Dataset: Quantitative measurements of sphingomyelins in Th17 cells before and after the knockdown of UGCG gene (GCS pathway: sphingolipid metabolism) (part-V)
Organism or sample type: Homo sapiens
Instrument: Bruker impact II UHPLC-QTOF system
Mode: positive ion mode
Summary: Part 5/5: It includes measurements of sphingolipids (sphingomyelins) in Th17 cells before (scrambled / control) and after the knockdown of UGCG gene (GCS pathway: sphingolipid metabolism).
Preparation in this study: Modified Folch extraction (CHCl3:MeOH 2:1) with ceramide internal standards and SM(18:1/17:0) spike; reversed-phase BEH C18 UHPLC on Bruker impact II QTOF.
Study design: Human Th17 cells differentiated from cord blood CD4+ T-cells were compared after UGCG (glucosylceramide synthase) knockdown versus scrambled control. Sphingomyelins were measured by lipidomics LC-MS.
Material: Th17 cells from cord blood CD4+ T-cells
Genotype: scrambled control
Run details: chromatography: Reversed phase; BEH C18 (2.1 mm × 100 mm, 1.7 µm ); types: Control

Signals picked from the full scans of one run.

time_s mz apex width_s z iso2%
419 894.688 2.5e3 7 1 -
419 765.444 2.0e3 35 1 -
419 830.447 1.7e3 4 - -
420 954.716 4.6e3 4 1 29
420 782.601 4.2e3 11 1 23
420 994.707 3.1e3 5 1 -
420 648.624 1.9e3 4 - -
420 733.537 1.8e3 25 - -
420 777.595 1.8e3 5 - -
420 803.609 1.3e3 16 - -
420 631.617 1.2e3 3 - -
420 702.511 5.6e3 11 - -
420 838.624 2.7e3 5 1 -
420 726.537 2.6e3 4 - -
420 707.596 2.5e3 7 - -
420 804.607 1.2e3 40 - -
420 346.151 1.0e3 5 - -
421 727.523 1.0e4 8 1 18
421 685.514 8.6e3 3 1 17
421 664.583 6.5e3 4 1 14
421 709.480 1.6e3 6 1 -
421 725.473 1.4e3 11 - -
421 688.515 1.3e3 19 - -
421 647.553 1.2e3 4 - -
421 750.529 9.7e2 11 - -
421 753.541 5.6e3 13 - -
421 669.538 4.4e3 4 1 -
421 711.547 3.0e3 8 1 -
421 854.594 1.6e3 7 1 -
421 751.490 1.4e3 9 - -
421 577.331 1.1e3 20 - -
422 425.395 6.9e3 4 1 -
422 737.563 2.4e3 13 1 -
422 733.589 3.9e3 6 - -
422 747.551 2.6e3 9 1 -
422 966.218 1.5e3 4 1 83
422 445.116 9.9e2 5 - -
423 589.400 2.4e3 4 - -
423 591.400 1.4e3 4 - -
423 957.744 1.2e3 3 - -
423 726.619 1.1e3 9 - -
423 602.569 2.7e3 3 - -
423 928.700 2.4e3 4 - -
423 812.608 1.7e3 6 - -
423 593.435 1.4e3 10 - -
424 628.598 7.4e3 5 1 -
424 668.590 6.7e3 5 1 14
424 946.711 4.5e3 4 1 27
424 873.261 3.9e3 4 1 66
424 690.598 1.5e3 6 1 -
424 968.693 1.3e3 4 - -
424 712.536 1.2e3 2 - -
424 746.595 1.0e3 9 - -
424 813.596 3.9e3 6 1 -
424 684.564 3.6e3 5 1 -
424 646.608 3.5e3 4 1 -
424 708.530 2.3e3 5 1 53
424 828.582 1.3e3 5 1 -
424 658.548 1.1e3 3 - -
425 861.675 1.8e3 4 1 -
425 661.608 1.5e3 6 - -
425 769.400 1.4e3 126 - -
425 621.480 1.4e3 5 - -
425 797.621 1.1e3 7 - -
425 655.501 1.1e3 46 - -
425 816.295 1.1e3 4 - -
425 801.677 1.0e3 9 - -
425 592.475 9.9e2 10 - -
426 779.554 7.1e3 8 1 24
426 903.647 4.2e3 5 1 29
426 758.624 4.2e3 5 - -
426 607.446 3.4e3 8 - -
426 733.610 2.1e3 5 - -
426 920.598 1.7e3 5 1 60
426 764.586 1.7e3 7 - -
426 642.572 1.6e3 7 1 -
426 407.342 1.3e3 4 - -
426 942.578 1.2e3 3 - -
426 803.520 1.1e3 8 - -
426 582.424 9.8e2 7 - -
426 398.337 5.6e3 4 2 -
426 623.453 5.0e3 6 1 57
426 971.632 2.6e3 4 1 -
426 943.584 2.4e3 4 1 62
426 529.457 1.9e3 3 - -
426 740.634 1.3e3 10 1 -
427 754.543 3.1e3 12 1 -
427 934.613 2.5e3 4 1 59
427 637.491 2.1e3 4 1 -
427 520.505 1.4e3 8 - -
427 663.489 1.4e3 12 - -
427 414.266 1.2e3 82 - -
427 744.583 1.1e3 7 - -
427 430.177 9.6e2 13 - -
427 805.569 4.4e3 7 1 -
427 784.640 2.5e3 5 - -
427 848.631 2.1e3 4 1 -
427 745.589 1.8e3 10 - -
427 796.579 1.2e3 4 - -
427 694.532 1.2e3 51 - -
427 599.536 1.2e3 4 - -
427 725.553 1.1e3 13 - -
428 774.596 1.0e4 5 1 -
428 810.675 9.7e3 3 1 18
428 685.513 7.2e3 4 1 17
428 832.658 6.8e3 4 1 15
428 664.582 3.7e3 4 1 -
428 669.538 3.4e3 4 1 -
428 800.611 3.0e3 7 1 -
428 689.508 1.7e3 10 1 -
428 648.623 1.5e3 5 - -
428 709.479 1.3e3 4 - -
428 664.616 1.1e3 3 - -
428 694.595 9.6e2 7 - -
428 761.569 3.1e3 10 - -
428 576.567 2.8e3 4 1 -
428 715.524 2.7e3 9 - -
428 630.612 2.2e3 5 1 -
428 616.560 2.1e3 5 1 -
429 775.662 2.0e3 6 1 -
429 834.630 1.3e3 6 - -
429 681.515 1.2e3 7 1 -
429 594.577 1.1e3 3 - -
429 1114.343 9.8e2 2 1 92
429 808.568 9.7e2 13 - -
429 621.461 3.6e3 5 1 -
429 609.459 2.0e3 6 1 -
429 741.532 1.2e3 9 - -
429 326.206 1.1e3 14 - -
430 704.574 4.2e3 244 - -
430 771.633 1.9e3 4 1 -
430 605.486 1.6e3 5 - -
430 706.587 1.3e3 18 - -
430 716.527 1.2e3 13 - -
430 701.545 1.2e3 9 - -
430 385.330 4.3e3 5 2 -
430 825.619 3.5e3 5 1 35
430 717.517 2.3e3 5 1 56
430 877.631 1.7e3 4 1 -
430 702.532 1.3e3 128 - -
430 764.602 1.1e3 27 - -
431 748.580 3.9e3 6 1 -
431 637.620 2.3e3 4 1 -
431 849.585 1.8e3 5 1 82
431 675.575 1.7e3 5 1 -
431 659.601 2.4e3 5 1 -
431 604.597 1.7e3 4 1 -
432 766.650 9.6e3 5 1 19
432 784.660 9.5e3 4 1 17
432 806.642 5.4e3 4 1 18
432 822.617 1.8e3 4 1 -
432 593.444 1.7e3 16 - -
432 622.609 1.4e3 4 1 -
433 828.681 2.6e3 4 - -
433 317.112 2.1e3 68 - -
433 789.611 1.6e3 2 - -
433 563.497 1.2e3 3 - -
433 558.542 1.1e3 3 - -
434 831.585 2.9e3 5 1 33
434 368.422 1.2e3 89 - -
434 934.339 1.7e3 4 1 77
435 802.665 4.3e3 5 1 -
435 603.528 2.9e3 6 - -
435 748.548 9.6e2 4 - -
435 757.557 6.4e3 10 - -
436 727.489 9.9e3 6 - -
436 563.535 2.3e3 5 1 -
436 581.542 1.8e3 7 - -
436 723.620 1.7e3 6 - -
436 724.637 1.4e3 6 - -
436 750.649 1.3e3 9 - -
436 738.655 9.7e2 5 - -
436 753.504 9.9e3 8 1 59
436 339.286 2.5e3 6 - -
436 837.675 2.0e3 6 1 -
436 623.557 1.8e3 4 1 -
436 742.499 1.5e3 4 - -
436 749.634 1.4e3 9 - -
436 698.622 1.3e3 4 - -
436 697.604 1.2e3 4 - -
436 604.532 1.1e3 6 - -
437 666.599 5.8e3 5 1 18
437 689.555 5.2e3 6 1 -
437 605.546 5.2e3 6 1 -
437 896.704 5.0e3 6 1 23
437 779.520 4.6e3 9 1 65
437 827.695 4.1e3 6 1 26
437 678.472 2.7e3 584 - -
437 685.479 2.6e3 4 1 55
437 711.495 1.3e3 7 - -
437 659.479 1.1e3 42 - -
437 728.492 4.7e3 7 - -
437 776.649 4.0e3 5 1 -
437 784.617 3.2e3 4 1 -
437 663.516 2.9e3 5 1 -
437 648.625 1.1e3 4 - -
437 805.622 1.0e3 13 - -
438 758.601 1.0e4 5 1 -
438 555.531 5.0e3 4 1 -
438 671.555 4.4e3 5 1 -
